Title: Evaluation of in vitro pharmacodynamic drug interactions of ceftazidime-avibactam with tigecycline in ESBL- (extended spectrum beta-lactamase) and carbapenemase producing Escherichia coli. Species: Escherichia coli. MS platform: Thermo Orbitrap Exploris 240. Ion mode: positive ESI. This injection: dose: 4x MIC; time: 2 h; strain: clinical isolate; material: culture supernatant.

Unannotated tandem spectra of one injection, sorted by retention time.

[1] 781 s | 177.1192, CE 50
60.0555 43
61.0528 4
61.0588 5
70.0650 100
71.0683 33
72.0658 2
72.0718 12
72.0808 3
112.0871 3
117.0743 4
118.0750 19
130.0976 4
132.1022 5
160.0974 5

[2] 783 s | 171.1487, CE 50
72.0444 32
72.0807 56
84.0807 59
112.1120 62
114.0913 94
171.1488 100

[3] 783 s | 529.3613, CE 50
59.9994 45
70.0652 100
120.0809 42
451.0514 39
454.1035 39
462.0121 38

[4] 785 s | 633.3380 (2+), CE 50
227.7646 18
228.4248 100
459.6741 17
633.3334 43

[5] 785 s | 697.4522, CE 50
122.8396 32
136.9575 41
175.1195 100
426.3814 40

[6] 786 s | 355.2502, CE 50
53.7481 20
54.4354 18
67.6174 21
85.1167 18
108.4254 24
196.6464 19
228.3996 58
228.4311 100
230.2068 20

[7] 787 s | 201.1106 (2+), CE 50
54.4032 3
60.0555 4
70.0650 100
72.0807 3
84.0444 10
94.9984 3
112.0869 4
116.0708 6
175.1187 8
228.4044 4
228.4285 5
277.5527 3
304.1611 4

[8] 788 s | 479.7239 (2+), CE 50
106.0498 69
120.6308 47
129.4890 44
134.4509 46
139.4102 40
145.2482 47
160.0013 43
171.1126 41
178.5063 45
183.8636 38
228.4243 100
233.4529 43
274.6501 81
587.5624 45
763.0020 53

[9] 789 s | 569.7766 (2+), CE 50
127.0863 21
131.2241 10
171.0760 15
228.4071 100
228.4387 33
372.2260 16
913.4551 15

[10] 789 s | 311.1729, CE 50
56.0494 4
84.0806 100
85.0839 45
129.1022 5
130.1061 3
147.1129 2
294.1520 3

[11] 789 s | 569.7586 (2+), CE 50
127.0865 20
143.0809 19
155.0813 15
157.0026 12
171.0765 24
228.4179 100
326.2870 10
338.8820 11
372.2256 18
413.1909 11
628.2662 17

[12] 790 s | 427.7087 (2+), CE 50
102.0541 49
159.0748 41
191.8794 36
213.3364 49
228.4041 100

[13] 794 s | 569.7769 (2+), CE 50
127.0869 26
228.4170 100
273.6285 23
372.2251 32
577.7137 23

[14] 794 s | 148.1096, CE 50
56.0494 2
84.0806 29
85.0839 100
131.0897 22

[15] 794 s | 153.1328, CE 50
59.0594 2
89.0974 100
136.1063 15

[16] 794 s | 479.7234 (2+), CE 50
110.2273 70
136.5586 75
221.0575 70
228.4295 100
829.1443 76

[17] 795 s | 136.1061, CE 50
59.0595 3
89.0974 100
91.0539 3
136.1062 23

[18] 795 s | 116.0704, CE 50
70.0650 100
116.0704 20

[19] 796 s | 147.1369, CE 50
56.0494 2
84.0806 100
130.0860 19

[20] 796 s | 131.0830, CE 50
72.0806 5
84.0806 24
85.0839 100

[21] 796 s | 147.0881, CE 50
56.0493 2
84.0806 100
130.0861 17

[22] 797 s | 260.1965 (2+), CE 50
66.6908 4
84.0806 100
86.0963 27
129.1023 10
129.9080 4
130.0862 16
139.7840 3
147.1126 13
214.8160 3
228.4031 8
228.4321 7
260.1933 4
304.4606 3

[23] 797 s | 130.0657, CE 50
56.0494 2
84.0806 100

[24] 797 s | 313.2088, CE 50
70.0651 66
98.0598 62
148.8192 32
195.1131 100
215.8923 38
230.0278 34
296.1872 49

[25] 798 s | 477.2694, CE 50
56.9649 33
70.0651 51
141.8134 40
157.0643 100
203.0706 95
331.1646 68
467.4485 39

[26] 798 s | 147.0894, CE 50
56.0494 2
84.0806 100
130.0861 18

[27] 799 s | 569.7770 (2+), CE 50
155.0815 5
171.0764 5
228.4176 100
587.5820 5
913.4463 6

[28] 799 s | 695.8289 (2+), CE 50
171.0768 29
186.5349 23
228.4164 100
695.8339 91

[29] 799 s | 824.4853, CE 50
117.7314 28
228.4017 98
228.4339 100
496.2582 35

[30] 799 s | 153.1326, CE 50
59.0593 3
89.0974 100
136.1062 14
